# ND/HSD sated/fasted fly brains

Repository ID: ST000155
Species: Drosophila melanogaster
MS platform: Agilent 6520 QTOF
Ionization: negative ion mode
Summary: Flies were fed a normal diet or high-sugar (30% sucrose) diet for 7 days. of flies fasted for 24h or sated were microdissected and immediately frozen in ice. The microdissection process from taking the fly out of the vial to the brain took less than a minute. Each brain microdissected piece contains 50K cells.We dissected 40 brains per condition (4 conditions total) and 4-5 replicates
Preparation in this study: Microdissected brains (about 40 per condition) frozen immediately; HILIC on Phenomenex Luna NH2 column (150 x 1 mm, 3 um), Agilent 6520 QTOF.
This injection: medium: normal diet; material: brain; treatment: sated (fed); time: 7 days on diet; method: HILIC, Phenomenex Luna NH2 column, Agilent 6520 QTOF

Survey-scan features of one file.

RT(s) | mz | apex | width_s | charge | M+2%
746 | 364.812 | 9.7e2 | 22 | - | -
746 | 624.815 | 9.5e2 | 19 | - | -
746 | 404.802 | 7.6e2 | 7 | - | -
746 | 720.748 | 7.1e2 | 9 | - | -
747 | 608.900 | 1.7e3 | 20 | - | -
747 | 238.886 | 1.2e3 | 24 | - | -
747 | 292.891 | 1.2e3 | 8 | - | -
747 | 224.022 | 1.1e3 | 14 | - | -
747 | 528.811 | 1.1e3 | 10 | - | -
747 | 276.940 | 1.1e3 | 12 | - | -
747 | 194.938 | 9.9e2 | 10 | - | -
747 | 610.975 | 8.7e2 | 11 | - | -
748 | 322.966 | 2.0e3 | 30 | - | -
748 | 680.949 | 1.0e3 | 10 | - | -
748 | 696.975 | 9.5e2 | 7 | - | -
748 | 958.978 | 7.9e2 | 5 | - | -
748 | 520.883 | 7.2e2 | 6 | - | -
748 | 540.907 | 6.9e2 | 7 | - | -
749 | 304.855 | 1.7e3 | 23 | - | -
749 | 486.967 | 1.2e3 | 29 | - | -
749 | 388.852 | 1.1e3 | 15 | - | -
749 | 626.838 | 9.6e2 | 11 | - | -
749 | 468.780 | 8.7e2 | 15 | - | -
749 | 200.971 | 7.8e2 | 10 | - | -
749 | 380.846 | 6.9e2 | 11 | - | -
751 | 306.936 | 2.5e3 | 32 | - | -
751 | 486.888 | 1.7e3 | 18 | - | -
751 | 544.850 | 1.2e3 | 10 | - | -
751 | 264.926 | 1.0e3 | 32 | - | -
751 | 362.816 | 9.5e2 | 22 | - | -
751 | 686.806 | 8.3e2 | 6 | - | -
751 | 494.988 | 7.1e2 | 14 | - | -
752 | 574.904 | 1.6e3 | 27 | - | -
752 | 238.966 | 1.3e3 | 22 | - | -
752 | 224.024 | 1.0e3 | 7 | - | -
752 | 542.848 | 1.0e3 | 9 | - | -
752 | 387.946 | 9.8e2 | 17 | - | -
752 | 404.892 | 9.4e2 | 8 | - | -
752 | 398.946 | 7.7e2 | 25 | - | -
752 | 732.898 | 6.9e2 | 8 | - | -
753 | 240.882 | 9.9e2 | 11 | - | -
753 | 715.027 | 7.8e2 | 8 | - | -
753 | 185.993 | 7.4e2 | 8 | - | -
754 | 716.921 | 1.0e3 | 6 | - | -
755 | 346.018 | 1.5e3 | 46 | - | -
755 | 120.038 | 1.2e3 | 28 | - | -
755 | 691.977 | 1.1e3 | 8 | - | -
755 | 247.984 | 9.9e2 | 16 | - | -
755 | 384.954 | 8.4e2 | 15 | - | -
756 | 880.023 | 1.9e3 | 101 | - | -
756 | 1000.923 | 1.4e3 | 25 | - | -
756 | 428.933 | 1.1e3 | 25 | - | -
756 | 1030.014 | 1.0e3 | 40 | - | -
756 | 968.001 | 9.1e2 | 27 | - | -
756 | 958.967 | 8.4e2 | 11 | - | -
756 | 442.900 | 8.2e2 | 10 | - | -
757 | 410.900 | 2.4e3 | 46 | - | -
757 | 656.991 | 2.1e3 | 30 | 1 | -
757 | 246.897 | 2.1e3 | 79 | - | -
757 | 680.954 | 1.2e3 | 28 | - | -
757 | 648.895 | 1.1e3 | 6 | - | -
757 | 412.815 | 8.6e2 | 16 | - | -
757 | 528.968 | 8.5e2 | 6 | - | -
757 | 344.856 | 7.2e2 | 9 | - | -
758 | 262.932 | 2.4e3 | 14 | - | -
758 | 614.975 | 2.2e3 | 16 | - | -
758 | 492.905 | 2.0e3 | 31 | - | -
758 | 550.860 | 1.3e3 | 10 | - | -
758 | 575.995 | 1.1e3 | 31 | - | -
758 | 428.021 | 1.1e3 | 26 | - | -
758 | 150.018 | 7.1e2 | 4 | - | -
759 | 462.929 | 9.9e2 | 18 | - | -
759 | 710.864 | 9.3e2 | 12 | - | -
759 | 492.819 | 7.9e2 | 21 | - | -
760 | 504.994 | 1.2e3 | 26 | - | -
760 | 247.981 | 8.7e2 | 7 | - | -
760 | 320.897 | 8.3e2 | 9 | - | -
760 | 410.823 | 7.5e2 | 32 | - | -
760 | 330.900 | 7.4e2 | 12 | - | -
762 | 598.951 | 1.9e3 | 41 | - | -
763 | 411.989 | 1.8e3 | 47 | - | -
763 | 238.961 | 1.2e3 | 24 | - | -
763 | 412.994 | 1.1e3 | 27 | - | -
763 | 576.892 | 7.2e2 | 12 | - | -
765 | 614.976 | 2.1e3 | 7 | - | -
765 | 548.954 | 1.2e3 | 27 | - | -
765 | 362.902 | 1.0e3 | 9 | - | -
765 | 230.919 | 7.6e2 | 7 | - | -
765 | 330.904 | 7.4e2 | 10 | - | -
766 | 470.939 | 1.0e3 | 15 | - | -
766 | 458.826 | 7.7e2 | 18 | - | -
767 | 328.898 | 1.7e3 | 66 | - | -
767 | 364.972 | 1.2e3 | 7 | - | -
767 | 1002.915 | 1.1e3 | 5 | - | -
767 | 568.883 | 1.1e3 | 5 | - | -
767 | 738.902 | 7.5e2 | 4 | - | -
767 | 182.923 | 7.3e2 | 7 | - | -
767 | 288.970 | 7.3e2 | 12 | - | -
768 | 248.973 | 1.9e3 | 22 | - | -
768 | 440.947 | 1.5e3 | 16 | - | -
